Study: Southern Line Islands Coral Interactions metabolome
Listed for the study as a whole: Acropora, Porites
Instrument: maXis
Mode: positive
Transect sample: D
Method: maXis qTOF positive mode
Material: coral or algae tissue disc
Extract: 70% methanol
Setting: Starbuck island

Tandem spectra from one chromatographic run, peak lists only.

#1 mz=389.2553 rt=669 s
95.081[95]
99.048[168]
121.098[126]
123.042[129]
123.113[137]
130.063[115]
149.092[98]
153.059[154]
178.981[117]
189.044[117]
215.132[115]
243.094[120]
246.076[109]
247.135[129]
271.143[123]
278.969[103]
287.146[221]
303.158[154]
311.173[115]
319.156[145]
319.213[131]
329.128[98]
329.178[129]
331.142[148]
332.200[98]
332.260[115]
333.202[129]
341.294[117]
347.110[159]
363.781[131]
373.345[103]
376.339[142]
386.918[129]
387.174[117]
387.240[268]
389.252[1000]

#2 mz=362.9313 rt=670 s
90.977[222]
113.101[138]
149.063[116]
158.963[565]
161.023[119]
164.134[135]
165.084[116]
177.097[146]
179.110[116]
193.082[132]
195.065[114]
226.757[122]
226.871[132]
226.957[268]
229.122[119]
235.087[111]
240.103[119]
241.236[146]
245.159[114]
248.034[132]
249.111[124]
249.191[122]
255.153[189]
263.128[119]
263.205[130]
265.105[122]
293.187[143]
302.185[114]
303.156[238]
305.122[143]
331.178[122]
347.173[114]
361.127[143]
361.172[219]
361.228[700]
361.272[1000]

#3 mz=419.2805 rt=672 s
84.082[109]
121.103[204]
127.037[117]
139.066[122]
142.061[141]
149.094[111]
156.071[98]
163.068[138]
171.065[98]
193.085[178]
202.824[106]
205.084[98]
207.090[101]
213.015[117]
233.177[106]
275.167[111]
277.108[101]
279.155[109]
292.238[103]
293.139[164]
303.141[133]
305.136[98]
333.213[125]
358.252[141]
359.233[117]
359.264[156]
361.195[98]
361.240[111]
371.239[109]
398.328[101]
404.260[98]
416.282[122]
417.244[175]
417.250[188]
417.299[297]
419.278[1000]

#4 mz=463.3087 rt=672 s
121.066[294]
123.042[392]
164.109[288]
177.163[314]
186.087[268]
207.103[392]
225.901[261]
237.148[261]
249.100[261]
249.177[268]
257.297[275]
265.175[307]
266.145[268]
275.199[261]
292.122[359]
305.154[288]
307.226[320]
329.102[327]
335.179[346]
335.240[366]
337.163[268]
346.199[340]
351.179[294]
367.213[281]
373.157[294]
377.193[281]
389.247[307]
403.341[288]
450.150[301]
460.335[288]
460.521[294]
461.243[425]
461.284[1000]
461.318[431]
461.349[732]
461.419[288]

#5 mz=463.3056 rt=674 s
123.045[382]
153.055[305]
165.092[420]
169.038[313]
169.100[305]
207.095[359]
213.116[313]
235.138[305]
243.119[313]
249.181[389]
251.125[305]
251.150[382]
251.195[351]
265.104[336]
267.153[420]
277.147[336]
305.140[412]
319.231[321]
336.179[305]
337.171[687]
345.207[305]
370.443[313]
371.210[343]
371.244[328]
389.253[420]
392.249[382]
393.222[343]
398.268[313]
401.297[313]
403.177[351]
429.687[359]
445.340[343]
460.381[328]
461.285[1000]
461.295[992]
461.346[870]

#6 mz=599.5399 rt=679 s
90.983[88]
209.082[92]
217.192[94]
219.020[86]
223.098[112]
223.199[92]
226.952[157]
227.138[106]
229.110[88]
253.186[145]
261.075[98]
268.293[92]
270.972[88]
285.109[90]
297.165[94]
312.291[82]
319.241[82]
331.120[104]
343.261[96]
361.277[82]
377.027[88]
437.391[96]
456.463[94]
491.350[86]
529.387[90]
529.443[84]
543.395[90]
583.447[82]
596.047[96]
596.391[108]
596.502[104]
597.333[90]
597.490[213]
597.881[108]
599.536[1000]

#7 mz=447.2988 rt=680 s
123.044[137]
158.961[74]
161.093[69]
175.039[66]
178.993[96]
193.077[72]
219.133[79]
221.140[82]
233.140[75]
234.120[65]
243.066[62]
249.175[58]
259.117[59]
273.191[59]
277.180[66]
286.317[72]
295.154[62]
305.094[58]
312.122[66]
315.160[58]
331.265[59]
334.194[61]
335.192[72]
341.239[65]
359.209[65]
359.253[61]
361.235[61]
373.218[61]
373.252[64]
388.211[61]
401.271[59]
403.276[59]
429.293[65]
445.270[166]
445.365[297]
447.293[1000]

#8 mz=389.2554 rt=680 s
111.008[100]
121.046[87]
125.097[98]
139.071[73]
149.021[87]
149.045[79]
168.074[81]
190.102[104]
197.116[77]
208.090[69]
219.132[71]
221.075[75]
231.096[88]
248.097[96]
259.098[85]
265.178[96]
271.123[85]
276.128[73]
293.164[73]
302.146[75]
304.038[73]
305.205[81]
327.166[110]
329.189[90]
331.191[92]
333.129[83]
345.192[87]
346.232[79]
369.998[87]
371.186[85]
381.977[115]
386.292[87]
387.241[113]
387.281[94]
387.313[83]
389.252[1000]

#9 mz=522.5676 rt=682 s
109.106[63]
123.040[67]
163.146[60]
165.051[89]
189.091[78]
243.280[61]
254.289[60]
254.912[66]
258.278[64]
263.170[63]
270.279[70]
285.301[66]
292.156[67]
295.185[73]
295.212[69]
305.094[63]
305.171[67]
306.138[60]
307.146[67]
310.272[63]
335.240[61]
344.253[64]
366.367[61]
384.179[69]
387.286[66]
413.336[75]
425.235[81]
447.282[70]
481.248[84]
483.270[63]
506.545[70]
519.260[61]
519.439[73]
520.580[542]
520.819[66]
522.564[1000]

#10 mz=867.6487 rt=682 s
115.110[443]
158.961[464]
173.157[464]
185.135[412]
201.073[464]
225.964[454]
226.952[1000]
287.311[433]
291.194[516]
300.892[485]
303.896[650]
319.219[433]
336.937[505]
347.277[443]
359.259[423]
362.918[412]
371.237[536]
391.323[485]
424.444[464]
430.301[825]
445.323[454]
461.238[443]
462.885[598]
487.418[433]
489.331[454]
501.237[516]
539.242[516]
569.313[485]
573.313[423]
593.271[536]
683.590[433]
760.848[454]
763.837[474]
865.620[907]
865.664[485]
867.657[433]

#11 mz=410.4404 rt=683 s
64.983[126]
97.101[92]
118.095[77]
125.078[85]
135.054[77]
140.144[90]
147.004[68]
147.123[96]
158.154[1000]
159.155[88]
163.075[68]
167.003[92]
172.167[177]
177.092[105]
178.100[85]
178.118[75]
186.186[209]
193.083[75]
197.072[122]
207.013[73]
207.104[70]
229.086[92]
230.087[96]
250.108[70]
269.135[88]
279.156[105]
282.314[70]
283.177[109]
285.150[79]
291.120[68]
293.142[70]
331.309[68]
343.180[92]
350.255[109]
408.267[85]
410.436[846]

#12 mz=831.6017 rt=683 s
150.129[92]
157.097[94]
172.116[111]
173.089[97]
195.143[102]
226.951[179]
249.123[104]
289.214[104]
299.058[114]
300.085[97]
307.094[102]
326.091[114]
329.153[133]
339.286[97]
357.195[111]
362.924[94]
422.015[99]
425.227[107]
459.138[128]
461.932[102]
490.838[109]
493.112[94]
494.554[107]
494.587[153]
495.134[97]
495.570[162]
503.374[99]
648.917[109]
677.501[97]
697.488[102]
703.513[145]
827.650[157]
827.748[94]
828.740[174]
829.644[177]
831.598[1000]

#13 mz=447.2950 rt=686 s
106.950[71]
108.948[63]
158.960[68]
177.046[80]
178.993[71]
223.094[69]
224.124[66]
247.123[76]
249.107[61]
262.192[68]
265.146[74]
266.119[69]
281.154[64]
334.278[74]
345.184[71]
345.225[77]
353.217[77]
359.232[64]
375.219[68]
377.218[71]
378.206[63]
379.202[64]
380.167[69]
387.204[68]
389.141[63]
391.254[72]
399.227[104]
401.192[71]
429.257[74]
444.537[68]
445.192[64]
445.278[225]
445.327[157]
445.365[208]
445.408[74]
447.293[1000]

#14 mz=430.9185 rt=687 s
90.974[279]
120.991[233]
123.042[256]
153.091[273]
158.965[1000]
166.139[238]
179.030[349]
208.070[227]
208.987[337]
215.137[221]
226.949[256]
228.995[296]
234.159[233]
236.137[256]
265.175[291]
277.177[250]
289.119[227]
291.156[227]
310.170[262]
311.247[215]
319.196[267]
345.247[256]
349.193[256]
362.237[227]
363.272[221]
364.176[233]
371.294[227]
372.222[221]
372.249[279]
373.241[238]
375.272[262]
375.322[233]
387.296[314]
429.270[471]
429.307[692]
429.333[337]

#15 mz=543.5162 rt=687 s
108.081[83]
122.095[60]
132.989[125]
133.086[63]
139.076[75]
158.963[66]
175.113[66]
233.119[59]
259.024[70]
263.173[73]
277.171[58]
278.026[63]
297.288[59]
309.928[63]
319.180[58]
374.915[64]
377.270[58]
407.194[77]
415.206[59]
417.313[68]
433.259[60]
436.870[63]
447.308[59]
485.223[66]
487.373[64]
506.410[59]
527.439[84]
540.846[70]
541.263[101]
541.358[89]
541.416[136]
541.437[96]
541.447[118]
541.493[391]
542.008[60]
543.511[1000]

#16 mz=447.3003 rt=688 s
106.938[224]
107.968[187]
136.113[196]
149.021[192]
151.113[192]
158.961[224]
179.065[187]
208.901[201]
218.269[215]
249.082[192]
249.132[242]
263.066[215]
270.229[206]
275.149[206]
277.145[224]
295.181[192]
317.206[187]
319.230[196]
324.177[187]
347.222[196]
363.208[201]
367.266[201]
376.200[187]
378.128[201]
387.286[384]
391.213[279]
399.265[187]
429.295[288]
431.324[215]
434.175[187]
445.201[206]
445.255[594]
445.261[452]
445.279[676]
445.361[1000]
445.403[228]

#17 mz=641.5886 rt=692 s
174.067[284]
174.934[209]
192.182[234]
193.047[214]
208.142[194]
222.064[274]
222.124[199]
231.142[189]
261.223[219]
269.144[194]
299.172[214]
311.093[209]
311.149[189]
347.192[244]
347.251[189]
367.252[284]
372.281[194]
389.228[234]
409.226[189]
435.204[204]
445.214[204]
496.578[199]
503.325[199]
527.274[244]
529.378[189]
536.592[209]
544.380[224]
571.509[204]
581.430[199]
602.455[214]
606.889[214]
627.437[199]
638.338[189]
638.866[214]
639.403[518]
641.581[1000]

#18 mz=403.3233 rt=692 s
110.081[565]
111.042[623]
147.115[695]
157.087[579]
193.088[536]
226.952[565]
230.113[811]
233.113[623]
247.151[637]
249.144[609]
256.153[536]
259.095[623]
261.140[783]
271.087[550]
277.088[667]
291.157[565]
313.185[594]
314.200[522]
317.260[522]
319.223[536]
321.128[522]
329.164[579]
331.175[565]
331.217[565]
333.126[579]
333.177[565]
339.191[522]
343.170[565]
345.192[565]
345.242[550]
359.266[550]
368.309[594]
401.252[913]
401.302[725]
401.416[695]
403.318[1000]

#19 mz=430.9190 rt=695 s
83.957[180]
90.977[205]
95.083[205]
129.130[123]
137.057[119]
158.966[1000]
159.969[180]
178.993[143]
226.951[565]
227.033[123]
250.117[160]
254.156[156]
277.233[180]
278.129[123]
289.143[217]
289.190[156]
297.168[152]
298.319[164]
303.151[119]
335.189[180]
341.243[148]
345.265[115]
349.261[131]
363.178[160]
369.146[131]
371.242[160]
373.222[172]
373.310[188]
387.302[168]
402.302[131]
411.233[123]
411.390[148]
420.891[250]
428.306[123]
429.217[152]
429.259[340]

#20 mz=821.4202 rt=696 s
157.092[83]
157.108[100]
158.091[128]
158.964[109]
161.107[141]
163.120[147]
194.132[100]
204.085[105]
225.106[77]
226.952[244]
238.950[83]
291.218[86]
293.246[77]
313.132[86]
315.171[79]
336.188[85]
354.146[83]
389.212[85]
419.247[98]
438.282[81]
459.334[79]
465.218[85]
488.345[85]
684.256[103]
685.435[1000]
686.436[404]
687.443[86]
703.455[85]
707.573[92]
817.596[152]
817.671[79]
818.653[301]
819.467[98]
819.582[111]
819.653[162]
819.718[145]

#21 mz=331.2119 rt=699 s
119.087[145]
120.091[126]
149.099[129]
150.063[91]
157.077[120]
163.070[141]
177.099[101]
183.066[126]
184.112[126]
236.854[116]
240.272[123]
246.185[104]
263.134[129]
265.097[97]
329.178[101]
329.348[85]
331.208[1000]

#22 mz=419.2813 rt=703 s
46.996[484]
79.956[484]
86.863[550]
106.969[572]
134.073[495]
157.050[539]
161.096[451]
163.070[550]
165.089[528]
191.065[440]
219.143[495]
226.952[473]
237.145[440]
240.929[484]
249.155[462]
255.236[473]
259.120[440]
261.110[451]
263.043[451]
265.100[440]
277.130[429]
277.183[495]
279.195[429]
291.228[495]
306.218[495]
351.212[462]
357.321[440]
359.179[462]
361.273[880]
363.147[484]
372.240[484]
373.214[703]
417.151[473]
417.258[473]
417.299[1000]
417.334[462]

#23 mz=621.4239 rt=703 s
104.113[90]
121.057[98]
123.117[88]
138.054[84]
156.068[82]
167.028[84]
175.042[92]
216.923[82]
226.955[329]
250.170[100]
270.285[84]
284.288[162]
285.015[90]
291.160[84]
301.241[86]
311.293[88]
322.202[90]
333.954[88]
346.087[84]
351.037[90]
351.078[86]
372.261[96]
388.238[98]
425.140[90]
470.357[84]
520.589[229]
521.574[86]
546.322[86]
551.347[134]
574.142[84]
587.559[100]
618.469[106]
619.386[164]
619.437[198]
619.483[208]
621.421[1000]

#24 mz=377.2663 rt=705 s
107.045[396]
107.966[396]
123.038[321]
124.038[403]
133.100[366]
137.137[239]
163.111[463]
165.051[284]
173.015[373]
173.122[381]
175.029[381]
175.957[246]
201.090[306]
205.081[261]
207.092[328]
219.179[284]
233.058[328]
237.108[507]
243.100[381]
244.122[306]
245.078[418]
247.128[358]
273.070[239]
275.162[291]
279.165[373]
286.148[396]
287.136[388]
295.144[306]
305.205[254]
309.200[299]
317.171[373]
317.238[299]
319.144[299]
319.198[388]
359.243[276]
375.253[1000]

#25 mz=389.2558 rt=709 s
123.113[68]
127.042[85]
131.965[85]
135.040[65]
157.060[75]
163.111[67]
166.083[80]
173.109[70]
176.110[60]
177.086[60]
185.053[73]
188.981[62]
190.061[93]
191.074[83]
201.124[65]
234.114[68]
235.099[72]
235.123[72]
245.302[63]
250.101[83]
262.150[65]
263.163[73]
277.114[65]
283.147[76]
302.233[63]
329.160[63]
331.167[72]
331.200[73]
333.166[63]
333.278[70]
341.188[73]
347.195[88]
372.242[76]
387.238[130]
387.706[70]
389.251[1000]

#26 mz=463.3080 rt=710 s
104.036[302]
105.037[233]
125.064[286]
149.094[254]
163.139[228]
182.001[233]
191.037[243]
193.083[312]
195.057[233]
214.245[243]
223.093[238]
234.193[265]
235.127[228]
240.121[228]
261.152[254]
267.120[233]
319.109[249]
321.167[270]
334.198[233]
335.162[397]
337.156[243]
375.246[259]
377.200[233]
384.300[254]
387.209[254]
389.252[243]
402.326[233]
403.964[317]
424.443[280]
443.284[280]
443.320[238]
445.274[275]
461.249[334]
461.288[545]
461.317[1000]
461.351[608]

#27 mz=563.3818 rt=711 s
132.989[107]
142.118[96]
158.963[290]
175.137[107]
182.058[94]
209.082[96]
226.952[1000]
245.053[117]
256.238[96]
270.314[107]
282.319[158]
283.127[98]
284.302[136]
307.151[100]
319.187[96]
331.196[119]
333.166[96]
360.777[104]
362.935[94]
370.240[96]
379.248[94]
391.208[115]
399.257[96]
404.905[94]
435.308[94]
460.427[96]
463.290[107]
487.416[124]
493.321[94]
522.554[109]
560.376[160]
560.443[166]
561.277[96]
561.375[160]
561.397[143]
561.445[284]

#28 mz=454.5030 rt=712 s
103.078[87]
107.078[110]
130.929[134]
141.087[76]
192.870[93]
226.249[81]
227.261[102]
230.249[115]
231.057[87]
243.047[81]
250.958[79]
254.282[318]
255.283[217]
258.275[76]
261.142[76]
262.182[76]
267.123[108]
267.149[76]
291.160[83]
294.306[76]
299.165[85]
301.068[85]
306.180[76]
333.271[83]
353.401[76]
385.166[79]
392.257[83]
397.184[87]
413.256[83]
420.703[102]
436.487[174]
440.268[85]
451.260[89]
452.252[146]
452.522[81]
454.498[1000]

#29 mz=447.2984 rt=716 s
81.103[79]
106.074[91]
158.960[66]
178.989[76]
179.068[75]
193.083[83]
197.105[68]
214.758[86]
222.162[68]
235.130[70]
251.122[68]
259.028[73]
261.114[78]
277.139[84]
291.187[70]
305.182[78]
312.108[66]
335.151[88]
343.184[79]
359.218[76]
359.282[114]
365.971[88]
377.187[75]
380.175[70]
381.181[71]
387.212[89]
389.234[109]
389.308[116]
399.242[88]
403.353[83]
445.236[129]
445.268[273]
445.273[237]
445.323[195]
445.366[167]
447.293[1000]

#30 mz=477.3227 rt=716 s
77.970[359]
109.100[282]
123.042[338]
125.100[296]
135.002[423]
158.966[310]
177.089[282]
179.076[296]
183.061[310]
203.027[296]
205.007[310]
226.948[331]
239.157[310]
265.179[387]
265.208[317]
267.156[289]
299.186[359]
319.116[584]
340.163[380]
361.314[317]
362.276[303]
377.205[345]
393.263[317]
411.217[317]
413.347[296]
415.274[373]
415.348[423]
416.359[296]
417.257[324]
417.294[451]
417.326[296]
419.231[310]
475.307[937]
475.336[1000]
475.397[598]
475.817[303]

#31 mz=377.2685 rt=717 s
68.966[267]
103.013[230]
109.100[291]
116.051[279]
119.009[309]
123.045[260]
167.069[297]
167.095[267]
175.033[442]
179.070[406]
181.084[218]
193.088[224]
194.088[212]
213.785[230]
219.135[242]
219.857[224]
237.111[291]
243.057[224]
263.121[255]
271.189[224]
273.152[242]
279.189[218]
288.247[285]
289.255[260]
311.082[339]
317.167[315]
317.208[461]
317.232[273]
319.192[303]
320.237[236]
331.178[218]
334.122[291]
359.252[255]
360.263[279]
375.182[424]
375.245[1000]

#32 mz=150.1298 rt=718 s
106.067[696]
107.072[312]
108.086[392]
133.077[224]
134.097[1000]
135.101[816]
135.121[224]
136.074[240]
136.100[288]

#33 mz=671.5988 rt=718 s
115.080[227]
123.111[249]
152.998[238]
158.970[395]
226.950[492]
242.924[270]
267.132[249]
267.999[260]
279.119[265]
283.269[232]
294.939[243]
298.215[249]
311.282[260]
339.114[270]
362.033[243]
362.918[600]
375.259[292]
423.328[254]
424.308[260]
471.312[265]
490.230[276]
492.550[232]
562.400[249]
583.587[384]
589.520[243]
610.581[232]
613.565[243]
634.396[243]
653.591[384]
668.428[254]
668.594[254]
669.386[319]
669.434[249]
669.516[541]
669.583[1000]
671.591[827]

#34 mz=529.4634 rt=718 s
103.961[301]
149.096[281]
158.964[473]
163.123[288]
177.166[281]
190.096[274]
192.077[301]
210.065[281]
216.919[383]
226.950[534]
252.958[308]
259.143[383]
263.121[322]
275.128[370]
277.177[322]
283.311[288]
287.133[377]
293.065[274]
303.161[322]
327.191[281]
335.211[459]
347.233[274]
383.968[308]
403.180[315]
431.306[281]
437.483[281]
496.343[294]
499.096[274]
525.867[301]
526.839[329]
527.293[390]
527.348[288]
527.421[1000]

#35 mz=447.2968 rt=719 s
131.043[65]
137.127[82]
158.960[115]
172.116[73]
175.039[118]
178.992[70]
192.140[68]
205.118[70]
241.028[75]
250.107[73]
261.023[79]
265.143[68]
273.172[75]
277.173[75]
279.152[70]
280.207[78]
289.136[81]
290.260[75]
333.198[70]
335.290[73]
337.159[73]
368.985[70]
379.135[68]
379.283[96]
389.231[75]
399.237[110]
401.254[68]
401.304[75]
421.205[67]
429.270[67]
444.340[81]
445.230[130]
445.275[267]
445.324[158]
445.359[141]
447.292[1000]

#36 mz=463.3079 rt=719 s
54.071[284]
121.103[268]
122.099[257]
165.084[241]
179.073[246]
203.170[241]
221.116[246]
221.148[246]
229.047[257]
233.149[251]
236.131[284]
238.114[268]
249.145[241]
275.124[262]
276.236[273]
277.178[279]
280.214[301]
293.174[481]
307.210[279]
308.158[273]
319.196[323]
330.266[251]
373.264[268]
375.250[394]
377.192[432]
389.243[246]
393.211[268]
403.316[268]
404.280[279]
417.329[257]
445.325[492]
460.302[257]
460.373[295]
461.266[596]
461.334[1000]
461.417[301]

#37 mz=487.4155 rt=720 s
123.078[150]
134.027[192]
157.022[140]
172.113[192]
209.125[136]
222.052[168]
226.948[332]
237.114[199]
243.948[136]
261.152[168]
263.124[136]
277.107[185]
277.180[136]
307.156[140]
319.180[157]
328.178[154]
335.185[161]
361.268[168]
375.023[136]
376.184[143]
399.261[150]
400.340[147]
411.261[150]
414.419[136]
418.233[143]
419.149[150]
425.224[182]
471.346[140]
473.250[143]
484.377[164]
485.249[157]
485.319[238]
485.361[199]
485.399[227]
485.486[154]
487.412[1000]

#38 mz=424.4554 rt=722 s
95.087[161]
121.103[179]
123.082[193]
130.159[188]
139.038[215]
149.135[184]
151.147[179]
153.131[157]
169.056[211]
172.175[399]
173.178[215]
175.032[242]
180.073[247]
192.113[193]
195.098[179]
207.061[179]
228.225[175]
229.240[197]
236.076[188]
251.123[404]
255.229[197]
267.130[224]
279.145[188]
282.180[161]
283.160[170]
291.119[193]
297.137[233]
299.175[161]
307.177[229]
308.235[184]
322.045[161]
345.184[188]
365.194[202]
367.179[188]
421.234[166]
424.451[1000]

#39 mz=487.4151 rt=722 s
123.038[196]
123.117[453]
147.125[220]
158.971[234]
161.013[196]
193.078[351]
197.091[206]
212.008[210]
219.141[463]
223.098[196]
226.951[192]
234.196[192]
247.160[206]
261.147[266]
277.140[411]
277.210[215]
279.162[257]
296.299[229]
300.360[206]
301.185[201]
305.146[201]
331.192[210]
361.276[299]
388.188[201]
400.264[238]
401.232[220]
401.339[201]
415.356[196]
431.305[308]
445.264[252]
445.390[196]
468.322[243]
485.251[215]
485.356[351]
485.401[453]
487.409[1000]

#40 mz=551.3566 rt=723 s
112.120[191]
133.102[187]
179.104[172]
181.081[164]
207.757[202]
209.114[183]
226.251[244]
242.287[187]
243.115[218]
254.287[538]
255.283[298]
255.875[172]
257.125[191]
266.990[198]
271.333[210]
282.320[515]
286.314[164]
296.333[336]
319.159[214]
325.325[179]
333.231[225]
338.344[176]
361.268[164]
369.237[168]
377.204[183]
384.237[218]
392.257[225]
464.514[275]
482.521[332]
491.204[191]
506.566[176]
517.832[202]
522.312[172]
534.571[237]
549.346[347]
551.354[1000]
